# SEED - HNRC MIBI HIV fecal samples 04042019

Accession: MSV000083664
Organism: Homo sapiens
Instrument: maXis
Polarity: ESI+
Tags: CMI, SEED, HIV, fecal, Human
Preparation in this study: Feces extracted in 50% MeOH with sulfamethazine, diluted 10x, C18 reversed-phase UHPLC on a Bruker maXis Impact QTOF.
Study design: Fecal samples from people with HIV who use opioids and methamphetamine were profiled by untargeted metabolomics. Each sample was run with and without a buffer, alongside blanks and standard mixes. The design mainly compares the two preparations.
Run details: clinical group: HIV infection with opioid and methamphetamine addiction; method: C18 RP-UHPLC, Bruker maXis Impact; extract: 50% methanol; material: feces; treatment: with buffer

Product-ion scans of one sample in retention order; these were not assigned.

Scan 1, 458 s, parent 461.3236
112.0519 : 0.118
142.0609 : 0.083
207.0333 : 0.064
208.0428 : 0.106
223.0648 : 0.058
225.0418 : 0.068
299.0640 : 0.061
405.2602 : 0.155
444.2580 : 0.180
461.3235 : 1.000

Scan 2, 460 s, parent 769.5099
133.0889 : 0.010
194.1187 : 0.059
466.2969 : 0.011
769.5067 : 1.000

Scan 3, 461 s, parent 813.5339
809.5530 : 0.006
810.5695 : 0.012
811.5024 : 0.006
813.5330 : 1.000

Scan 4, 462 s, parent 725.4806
194.1183 : 0.025
725.4808 : 1.000

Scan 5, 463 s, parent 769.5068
133.0867 : 0.009
194.1172 : 0.009
766.5475 : 0.014
769.5066 : 1.000

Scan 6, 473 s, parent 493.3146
128.9542 : 0.035
137.0603 : 0.046
155.0693 : 0.036
363.1703 : 0.121
493.3130 : 1.000

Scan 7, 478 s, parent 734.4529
89.0613 : 0.024
133.0867 : 0.092
166.0909 : 0.027
257.1189 : 0.028
277.2169 : 0.032
731.4476 : 0.034
732.4416 : 0.029
734.4515 : 1.000

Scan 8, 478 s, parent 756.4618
133.0874 : 0.103
712.9451 : 0.073
754.4919 : 0.058
756.4555 : 1.000

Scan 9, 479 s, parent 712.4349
89.0613 : 0.028
133.0867 : 0.048
233.1866 : 0.018
712.4362 : 1.000

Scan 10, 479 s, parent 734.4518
89.0641 : 0.034
133.0873 : 0.090
177.1133 : 0.075
308.0957 : 0.055
657.4000 : 0.035
690.4242 : 0.034
690.9248 : 0.061
734.4501 : 1.000

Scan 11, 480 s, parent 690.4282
89.0618 : 0.025
133.0883 : 0.025
173.1351 : 0.016
239.1059 : 0.024
552.5402 : 0.028
553.5374 : 0.017
690.4232 : 1.000

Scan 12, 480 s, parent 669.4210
82.9454 : 0.031
89.0640 : 0.030
128.9513 : 0.038
133.0851 : 0.047
177.1129 : 0.046
669.4177 : 1.000

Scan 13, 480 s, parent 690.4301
89.0606 : 0.032
133.0894 : 0.046
177.1115 : 0.016
690.4293 : 1.000

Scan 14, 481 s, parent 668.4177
89.0622 : 0.025
133.0889 : 0.055
135.1010 : 0.016
166.0928 : 0.016
239.1112 : 0.022
665.4033 : 0.016
668.4145 : 1.000

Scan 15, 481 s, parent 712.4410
89.0623 : 0.046
128.9570 : 0.039
133.0899 : 0.074
325.2173 : 0.034
668.4248 : 0.080
668.9211 : 0.060
712.4427 : 1.000

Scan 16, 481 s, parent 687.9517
89.0615 : 0.584
128.9547 : 0.537
133.0875 : 1.000
177.1148 : 0.926
646.3989 : 0.785
646.8984 : 0.638

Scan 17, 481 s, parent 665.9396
89.0619 : 0.593
133.0895 : 1.000
177.1098 : 0.387
239.1091 : 0.526
522.5340 : 0.395

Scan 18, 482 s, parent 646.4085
80.9516 : 0.018
89.0625 : 0.048
128.9567 : 0.028
132.9910 : 0.016
133.0884 : 0.039
239.1131 : 0.029
337.2164 : 0.014
361.2197 : 0.016
644.0222 : 0.030
646.4072 : 1.000

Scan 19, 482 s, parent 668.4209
89.0626 : 0.032
128.9587 : 0.016
133.0886 : 0.029
177.1197 : 0.023
655.3903 : 0.018
668.4235 : 1.000

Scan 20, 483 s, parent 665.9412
89.0635 : 0.505
133.0890 : 1.000
239.1069 : 0.285
325.2043 : 0.288
569.3266 : 0.252
613.3500 : 0.340
624.4083 : 0.301

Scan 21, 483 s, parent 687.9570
646.9143 : 0.810
685.4022 : 1.000

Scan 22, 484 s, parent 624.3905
393.9743 : 0.029
455.9930 : 0.020
475.9977 : 0.026
477.9932 : 0.047
540.0107 : 0.114
558.0207 : 0.037
622.0333 : 1.000
624.3901 : 0.061

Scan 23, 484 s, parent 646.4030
89.0620 : 0.023
177.1158 : 0.028
602.8767 : 0.023
646.4033 : 1.000

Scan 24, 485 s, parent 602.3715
89.0621 : 0.027
128.9536 : 0.020
133.0862 : 0.020
177.1143 : 0.019
233.1901 : 0.015
602.3707 : 1.000

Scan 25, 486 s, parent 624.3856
393.9713 : 0.023
455.9883 : 0.021
475.9931 : 0.024
477.9896 : 0.044
540.0062 : 0.113
558.0168 : 0.036
622.0284 : 1.000
624.3832 : 0.031

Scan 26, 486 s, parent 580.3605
89.0608 : 0.020
90.0650 : 0.023
133.0866 : 0.032
580.3577 : 1.000

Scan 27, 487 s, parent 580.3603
89.0610 : 0.029
133.0885 : 0.020
213.0901 : 0.031
580.3576 : 1.000

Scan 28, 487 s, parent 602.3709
133.0895 : 0.035
602.3693 : 1.000

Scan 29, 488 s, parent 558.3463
133.0882 : 0.044
558.3431 : 1.000

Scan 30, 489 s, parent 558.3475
177.1116 : 0.034
558.3471 : 1.000

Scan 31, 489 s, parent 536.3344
128.9580 : 0.060
184.8895 : 0.047
536.3311 : 1.000

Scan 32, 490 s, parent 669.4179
667.4072 : 0.078
667.9055 : 0.041
669.4178 : 1.000

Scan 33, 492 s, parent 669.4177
133.0843 : 0.037
535.3372 : 0.040
667.4095 : 0.046
669.4194 : 1.000

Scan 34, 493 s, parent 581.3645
301.2134 : 0.223
419.2536 : 0.054
535.3354 : 0.037
536.3429 : 0.031
558.0273 : 0.029
581.3664 : 1.000

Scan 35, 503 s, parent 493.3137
491.2947 : 0.042
493.3157 : 1.000

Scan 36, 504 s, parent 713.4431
177.1118 : 0.060
713.4443 : 1.000

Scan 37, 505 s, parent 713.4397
381.2990 : 0.042
711.4623 : 0.037
711.5039 : 0.054
713.4457 : 1.000

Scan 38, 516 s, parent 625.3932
393.9705 : 0.032
455.9872 : 0.029
475.9963 : 0.033
477.9895 : 0.054
540.0074 : 0.129
541.0076 : 0.025
558.0173 : 0.038
622.0291 : 1.000
623.0323 : 0.255
625.3928 : 0.078

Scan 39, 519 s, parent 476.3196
184.8877 : 0.032
194.0281 : 0.158
195.0316 : 0.046
251.0463 : 0.039
307.1087 : 0.062
363.1789 : 0.037
458.2420 : 0.029
458.3091 : 1.000
459.3116 : 0.325
460.3096 : 0.053

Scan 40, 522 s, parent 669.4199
233.1891 : 0.033
667.4095 : 0.094
667.5497 : 0.031
669.4166 : 1.000

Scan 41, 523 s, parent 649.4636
165.0918 : 0.030
216.9246 : 0.027
262.2581 : 0.101
264.2698 : 0.042
277.2141 : 0.028
449.2918 : 0.028
646.4020 : 0.144
646.8956 : 0.146
647.3976 : 0.109
649.4639 : 1.000

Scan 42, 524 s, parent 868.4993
133.0862 : 0.037
165.0905 : 0.024
175.1345 : 0.024
177.1156 : 0.033
233.1903 : 0.082
277.2227 : 0.062
801.4950 : 0.030
845.5295 : 0.032
866.5293 : 0.053
868.4998 : 1.000

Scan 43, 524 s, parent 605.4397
298.2370 : 0.034
602.0123 : 0.048
602.3781 : 0.081
602.8752 : 0.036
603.3740 : 0.065
605.4370 : 1.000

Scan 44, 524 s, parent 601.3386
133.0888 : 0.662
298.2365 : 0.647
502.8065 : 0.750
601.3367 : 1.000

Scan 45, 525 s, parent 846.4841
89.0612 : 0.025
233.1906 : 0.040
234.1949 : 0.026
277.2206 : 0.043
407.1998 : 0.021
814.4954 : 0.036
814.9878 : 0.022
844.0073 : 0.054
844.5083 : 0.036
846.4855 : 1.000

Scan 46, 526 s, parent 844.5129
87.0450 : 0.395
89.0616 : 0.433
147.0802 : 0.374
177.1132 : 0.487
233.1902 : 0.816
277.2186 : 1.000
713.4459 : 0.294
801.4930 : 0.288
814.9962 : 0.510
844.5173 : 0.964

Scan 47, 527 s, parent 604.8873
133.0832 : 0.046
254.2125 : 0.061
502.8059 : 0.045
602.3744 : 0.263
602.8786 : 0.135
604.8835 : 1.000

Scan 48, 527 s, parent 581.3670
149.0981 : 0.023
277.2160 : 0.020
298.2369 : 0.028
480.7940 : 0.044
481.2912 : 0.022
579.3589 : 0.047
581.3682 : 1.000

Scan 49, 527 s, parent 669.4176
128.9548 : 0.041
184.8912 : 0.042
233.1994 : 0.031
669.4186 : 1.000

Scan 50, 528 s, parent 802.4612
233.1909 : 0.052
277.2163 : 0.032
669.4242 : 0.016
713.4495 : 0.020
757.4688 : 0.030
770.4735 : 0.018
770.9686 : 0.024
799.9833 : 0.036
800.4763 : 0.028
802.4603 : 1.000

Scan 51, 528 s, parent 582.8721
254.2135 : 0.032
298.2362 : 0.025
299.2388 : 0.022
480.7947 : 0.034
481.2950 : 0.052
558.0167 : 0.042
580.3599 : 0.071
580.8599 : 0.113
581.3671 : 1.000
582.8718 : 0.896

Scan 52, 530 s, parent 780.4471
233.1907 : 0.060
277.2165 : 0.052
669.4169 : 0.023
713.4426 : 0.028
748.4562 : 0.027
748.9600 : 0.027
757.4687 : 0.038
777.9727 : 0.040
778.4683 : 0.029
780.4463 : 1.000

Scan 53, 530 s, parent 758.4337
121.0664 : 0.014
147.0818 : 0.014
233.1900 : 0.041
277.2169 : 0.036
669.4197 : 0.023
713.4448 : 0.036
726.4481 : 0.015
755.9545 : 0.028
756.4489 : 0.022
758.4335 : 1.000

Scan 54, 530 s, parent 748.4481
121.0664 : 0.028
133.0861 : 0.031
147.0800 : 0.035
165.0944 : 0.032
233.1917 : 0.077
277.2168 : 0.077
451.2304 : 0.033
669.4169 : 0.026
713.4467 : 0.056
748.4473 : 1.000

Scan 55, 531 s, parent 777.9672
89.0605 : 0.398
133.0878 : 0.602
233.1909 : 1.000
277.2170 : 0.640
714.4485 : 0.373
736.4214 : 0.845
736.9168 : 0.698
748.4507 : 0.382
748.9475 : 0.388
777.9637 : 0.369

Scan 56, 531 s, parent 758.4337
233.1904 : 0.043
277.2178 : 0.026
669.4222 : 0.029
713.4449 : 0.036
714.4507 : 0.020
726.4424 : 0.033
726.9492 : 0.025
755.9563 : 0.027
756.4557 : 0.021
758.4340 : 1.000

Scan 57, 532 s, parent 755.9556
133.0875 : 0.328
233.1927 : 0.847
277.2171 : 0.658
502.2603 : 0.318
669.4185 : 0.318
713.4381 : 0.568
714.4072 : 1.000
714.9117 : 0.537
715.4062 : 0.375
726.4431 : 0.438

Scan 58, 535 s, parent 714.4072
121.0662 : 0.014
233.1917 : 0.045
234.1925 : 0.015
277.2173 : 0.034
581.3666 : 0.016
625.3922 : 0.021
669.4183 : 0.044
682.4210 : 0.020
711.9265 : 0.015
714.4073 : 1.000

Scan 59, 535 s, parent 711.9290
147.0809 : 0.237
233.1903 : 1.000
277.2181 : 0.498
625.3929 : 0.376
669.4162 : 0.497
670.4123 : 0.249
682.4239 : 0.307
682.9274 : 0.230
683.4214 : 0.235
711.9342 : 0.266

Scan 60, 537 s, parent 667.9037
121.0659 : 0.386
147.0810 : 0.304
233.1903 : 1.000
277.2166 : 0.716
537.3416 : 0.318
581.3651 : 0.490
625.3906 : 0.774
626.3928 : 0.234
638.4016 : 0.336
638.8994 : 0.364

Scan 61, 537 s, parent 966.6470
117.0915 : 0.009
177.1139 : 0.008
254.2125 : 0.017
255.2148 : 0.021
692.3957 : 0.009
945.6626 : 0.009
946.6679 : 0.017
962.6091 : 0.009
963.6144 : 0.006
966.6484 : 1.000

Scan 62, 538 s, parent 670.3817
121.0649 : 0.012
233.1899 : 0.036
277.2169 : 0.021
493.3145 : 0.014
537.3435 : 0.012
581.3684 : 0.026
625.3945 : 0.036
638.3909 : 0.018
638.8927 : 0.014
670.3804 : 1.000

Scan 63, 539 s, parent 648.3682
121.0663 : 0.015
147.0812 : 0.014
233.1908 : 0.038
277.2167 : 0.025
537.3411 : 0.022
581.3666 : 0.028
616.3832 : 0.017
625.3910 : 0.038
626.3943 : 0.016
648.3677 : 1.000

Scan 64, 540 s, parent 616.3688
121.0665 : 0.041
233.1905 : 0.057
277.2195 : 0.034
393.9726 : 0.024
455.9879 : 0.043
477.9905 : 0.027
540.0061 : 0.108
558.0178 : 0.027
581.3671 : 0.039
616.3689 : 1.000

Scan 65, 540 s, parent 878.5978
254.2132 : 0.020
255.2156 : 0.008
298.2396 : 0.009
299.2430 : 0.005
857.6157 : 0.006
858.6204 : 0.005
878.5961 : 1.000

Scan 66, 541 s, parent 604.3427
121.0645 : 0.017
233.1917 : 0.030
277.2192 : 0.017
449.2895 : 0.013
493.3131 : 0.021
537.3405 : 0.027
572.3569 : 0.009
581.3680 : 0.042
582.3723 : 0.014
604.3416 : 1.000

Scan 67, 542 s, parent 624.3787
393.9709 : 0.026
455.9864 : 0.024
475.9935 : 0.025
477.9892 : 0.047
540.0067 : 0.117
558.0173 : 0.036
622.0288 : 1.000

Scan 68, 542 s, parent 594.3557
121.0664 : 0.037
191.1062 : 0.012
233.1898 : 0.043
264.2744 : 0.013
277.2153 : 0.020
363.1832 : 0.014
537.3445 : 0.017
581.3624 : 0.050
582.3756 : 0.013
594.3577 : 1.000

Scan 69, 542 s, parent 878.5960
89.0620 : 0.006
254.2125 : 0.019
255.2164 : 0.014
858.6339 : 0.007
878.5964 : 1.000

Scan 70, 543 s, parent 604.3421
121.0665 : 0.017
233.1918 : 0.043
277.2177 : 0.032
449.2862 : 0.026
493.3132 : 0.032
537.3403 : 0.041
538.3378 : 0.015
581.3651 : 0.057
582.3654 : 0.016
604.3415 : 1.000

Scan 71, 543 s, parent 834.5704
254.2137 : 0.014
255.2178 : 0.008
814.5893 : 0.005
834.5703 : 1.000

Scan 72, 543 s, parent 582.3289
121.0658 : 0.016
233.1914 : 0.037
277.2173 : 0.015
449.2888 : 0.028
475.3018 : 0.009
493.3134 : 0.027
519.3292 : 0.012
537.3405 : 0.037
538.3417 : 0.015
582.3295 : 1.000

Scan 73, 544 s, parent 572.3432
147.0805 : 0.037
164.9200 : 0.030
184.8918 : 0.032
233.1924 : 0.039
277.2192 : 0.029
407.2061 : 0.017
451.2205 : 0.016
493.3114 : 0.024
537.3436 : 0.039
572.3429 : 1.000

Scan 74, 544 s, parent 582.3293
121.0649 : 0.012
233.1909 : 0.027
449.2880 : 0.033
493.3149 : 0.051
494.3177 : 0.014
519.3298 : 0.013
537.3392 : 0.052
538.3447 : 0.016
550.3448 : 0.011
582.3281 : 1.000

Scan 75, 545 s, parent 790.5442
254.2142 : 0.007
255.2142 : 0.006
790.5436 : 1.000

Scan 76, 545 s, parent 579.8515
121.0654 : 0.348
233.1920 : 0.666
277.2157 : 0.255
449.2843 : 0.501
475.3120 : 0.177
493.3143 : 0.715
537.3398 : 1.000
538.3443 : 0.305
550.8426 : 0.304
563.3596 : 0.241

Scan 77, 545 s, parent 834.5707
89.0587 : 0.007
254.2098 : 0.007
277.2182 : 0.009
830.5480 : 0.008
834.5720 : 1.000

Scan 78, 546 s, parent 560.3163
233.1938 : 0.041
271.1526 : 0.018
449.2868 : 0.064
450.2892 : 0.020
493.3125 : 0.072
494.3176 : 0.019
519.3330 : 0.022
537.3376 : 0.072
538.3414 : 0.036
560.3145 : 1.000

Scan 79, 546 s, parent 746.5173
254.2116 : 0.006
746.5175 : 1.000

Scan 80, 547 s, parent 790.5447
254.2097 : 0.010
255.2185 : 0.006
298.2423 : 0.005
537.3414 : 0.005
790.5428 : 1.000

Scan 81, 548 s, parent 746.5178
746.3433 : 0.005
746.5178 : 1.000

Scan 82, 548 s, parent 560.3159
80.9497 : 0.027
81.0714 : 0.028
184.8879 : 0.050
233.1940 : 0.055
449.2867 : 0.049
493.3099 : 0.060
494.3234 : 0.031
537.3337 : 0.058
538.3425 : 0.033
560.3155 : 1.000

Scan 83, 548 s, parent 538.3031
121.0610 : 0.066
184.8880 : 0.082
199.0971 : 0.113
281.2959 : 0.096
282.2813 : 0.527
283.2864 : 0.094
449.2816 : 0.137
493.3163 : 0.244
497.2806 : 0.073
538.3016 : 1.000

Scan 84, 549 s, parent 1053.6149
233.1911 : 0.011
581.3705 : 0.009
1049.6622 : 0.014
1053.6166 : 1.000

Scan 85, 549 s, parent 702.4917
449.2904 : 0.008
702.4921 : 1.000

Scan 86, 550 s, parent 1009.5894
233.1945 : 0.019
234.1924 : 0.006
277.2215 : 0.021
449.2896 : 0.008
493.3180 : 0.009
625.3895 : 0.008
945.6305 : 0.008
1005.6364 : 0.011
1006.6353 : 0.014
1009.5892 : 1.000

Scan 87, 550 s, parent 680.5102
166.1217 : 0.063
254.2122 : 1.000
255.2143 : 0.091
298.2395 : 0.143
386.2151 : 0.125
498.3440 : 0.413
499.3438 : 0.144
536.5464 : 0.148
538.5222 : 0.072
680.5147 : 0.090

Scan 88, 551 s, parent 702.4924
431.2786 : 0.005
449.2908 : 0.009
702.4913 : 1.000

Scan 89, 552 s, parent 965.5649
121.0652 : 0.009
165.0945 : 0.008
233.1933 : 0.017
321.2390 : 0.008
449.2942 : 0.013
519.3330 : 0.008
582.3846 : 0.008
877.5206 : 0.009
901.5999 : 0.015
965.5626 : 1.000

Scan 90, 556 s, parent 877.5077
133.0864 : 0.014
177.1089 : 0.014
233.1882 : 0.014
277.2174 : 0.013
405.2689 : 0.019
449.2904 : 0.039
493.3196 : 0.025
713.4517 : 0.016
877.5089 : 1.000

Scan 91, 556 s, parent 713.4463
262.2567 : 0.044
277.2142 : 0.044
310.2594 : 0.041
710.1782 : 0.043
713.4415 : 1.000

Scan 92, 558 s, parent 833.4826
277.2194 : 0.021
449.2885 : 0.044
450.2949 : 0.026
769.5327 : 0.030
833.4834 : 1.000

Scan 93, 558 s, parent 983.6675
184.8906 : 0.028
227.2007 : 0.028
277.2231 : 0.063
428.3930 : 0.074
927.7206 : 0.034
983.6634 : 1.000

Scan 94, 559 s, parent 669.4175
184.8901 : 0.038
221.0826 : 0.032
239.0987 : 0.033
337.2567 : 0.042
341.0236 : 0.033
355.2644 : 0.130
357.2805 : 0.101
359.0283 : 0.056
360.0244 : 0.039
669.4173 : 1.000

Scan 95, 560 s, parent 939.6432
227.2016 : 0.028
228.2039 : 0.015
233.1903 : 0.011
277.2164 : 0.019
428.4025 : 0.027
429.4036 : 0.012
935.7037 : 0.010
936.7235 : 0.009
937.6689 : 0.009
939.6371 : 1.000

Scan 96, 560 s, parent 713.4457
158.0829 : 0.045
215.1800 : 0.060
321.2514 : 0.057
339.2652 : 0.048
414.2982 : 0.165
415.3023 : 0.043
449.2864 : 0.049
710.1703 : 0.093
711.1688 : 0.112
713.4413 : 1.000

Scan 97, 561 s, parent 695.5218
80.9499 : 0.016
184.8874 : 0.015
323.2568 : 0.013
337.2393 : 0.014
395.2549 : 0.020
414.2976 : 0.024
522.5150 : 0.016
693.4996 : 0.016
695.5211 : 1.000

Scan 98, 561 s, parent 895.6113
227.2029 : 0.021
228.2055 : 0.014
259.2097 : 0.005
277.2183 : 0.015
428.4030 : 0.009
891.6612 : 0.015
892.6638 : 0.008
895.6119 : 1.000

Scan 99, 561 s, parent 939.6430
165.0914 : 0.025
228.2050 : 0.028
233.1929 : 0.039
277.2192 : 0.039
321.2389 : 0.055
428.3999 : 0.055
939.6390 : 1.000

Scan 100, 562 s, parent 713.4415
158.0830 : 0.063
321.2586 : 0.075
339.2716 : 0.059
414.3002 : 0.138
415.3026 : 0.044
416.3223 : 0.066
710.1689 : 0.069
711.1597 : 0.085
711.4688 : 0.058
713.4474 : 1.000

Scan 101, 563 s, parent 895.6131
227.2001 : 0.025
228.2043 : 0.012
233.1925 : 0.012
277.2180 : 0.011
428.4005 : 0.012
717.5126 : 0.007
892.6641 : 0.008
895.6105 : 1.000

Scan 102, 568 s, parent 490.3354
181.0374 : 0.011
208.0116 : 0.010
208.0445 : 0.201
209.0507 : 0.046
210.0437 : 0.015
224.8798 : 0.009
472.3253 : 0.009
490.3351 : 1.000

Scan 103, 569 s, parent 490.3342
184.8909 : 0.010
208.0442 : 0.191
209.0484 : 0.035
210.0409 : 0.009
243.1185 : 0.011
472.3290 : 0.023
490.3361 : 1.000

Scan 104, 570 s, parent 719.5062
227.1995 : 0.009
719.5074 : 1.000

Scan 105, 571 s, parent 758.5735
148.0031 : 0.072
165.0943 : 0.040
227.2007 : 1.000
228.2064 : 0.176
233.1868 : 0.075
277.2158 : 0.052
474.2505 : 0.040
486.2663 : 0.108
756.5134 : 0.108
758.5778 : 0.199

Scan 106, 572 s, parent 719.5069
227.2008 : 0.007
719.5068 : 1.000

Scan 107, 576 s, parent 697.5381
201.1675 : 0.052
215.1798 : 0.075
321.2576 : 0.059
323.2567 : 0.049
324.2630 : 0.047
339.2699 : 0.131
414.3017 : 0.432
415.3052 : 0.177
695.5331 : 0.048
697.5368 : 1.000

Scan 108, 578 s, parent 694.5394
135.1179 : 0.089
158.0813 : 0.126
201.1678 : 0.110
215.1795 : 0.083
321.2478 : 0.181
339.2698 : 0.187
340.2687 : 0.187
357.2800 : 0.145
414.3017 : 1.000
415.3040 : 0.244

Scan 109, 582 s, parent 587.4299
80.9503 : 0.012
184.8899 : 0.010
266.2797 : 0.008
284.2990 : 0.006
284.8096 : 0.008
475.2966 : 0.012
548.5369 : 0.012
558.0184 : 0.012
584.3802 : 0.014
587.4284 : 1.000

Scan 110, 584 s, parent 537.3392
184.8905 : 0.017
227.1982 : 0.009
281.2952 : 0.022
282.2798 : 0.111
283.2806 : 0.014
299.3079 : 0.015
311.2924 : 0.012
499.2718 : 0.010
537.3392 : 1.000

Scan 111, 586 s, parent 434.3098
181.0226 : 0.030
216.9186 : 0.025
434.3097 : 1.000

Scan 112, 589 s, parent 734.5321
339.2673 : 0.029
414.2894 : 0.017
454.2948 : 0.094
455.2971 : 0.032
464.2851 : 0.038
465.2870 : 0.017
659.4947 : 0.021
734.5317 : 1.000

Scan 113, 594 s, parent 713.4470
209.1353 : 0.027
215.1820 : 0.041
321.2570 : 0.059
339.2682 : 0.100
340.2722 : 0.065
412.2853 : 0.035
414.2991 : 0.305
415.3024 : 0.082
710.5184 : 0.028
713.4443 : 1.000

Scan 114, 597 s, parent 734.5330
339.2790 : 0.016
452.2746 : 0.035
455.3028 : 0.013
458.2627 : 0.038
464.2827 : 0.047
697.4728 : 0.017
731.5012 : 0.043
732.5001 : 0.017
734.5327 : 1.000

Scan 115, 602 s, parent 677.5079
216.9242 : 0.041
435.2831 : 0.104
590.4741 : 0.104
591.4855 : 0.035
659.4991 : 0.047
675.5048 : 0.040
677.5067 : 1.000

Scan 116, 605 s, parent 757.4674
148.0057 : 0.134
486.2631 : 0.164
504.2738 : 0.079
697.4786 : 0.193
698.4805 : 0.090
699.4927 : 0.064
754.5546 : 0.050
755.4672 : 0.047
755.5484 : 0.197
757.4695 : 1.000

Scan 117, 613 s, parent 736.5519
216.9244 : 0.020
454.2932 : 0.031
464.2835 : 0.051
661.5162 : 0.035
669.4120 : 0.022
670.4200 : 0.022
718.5357 : 0.032
733.5208 : 0.101
734.5171 : 0.044
736.5468 : 1.000

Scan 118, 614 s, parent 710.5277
158.0819 : 0.050
215.1770 : 0.046
321.2611 : 0.059
339.2673 : 0.152
340.2703 : 0.050
414.3012 : 0.534
415.3063 : 0.053
707.1667 : 0.061
708.1622 : 0.086
710.5332 : 1.000
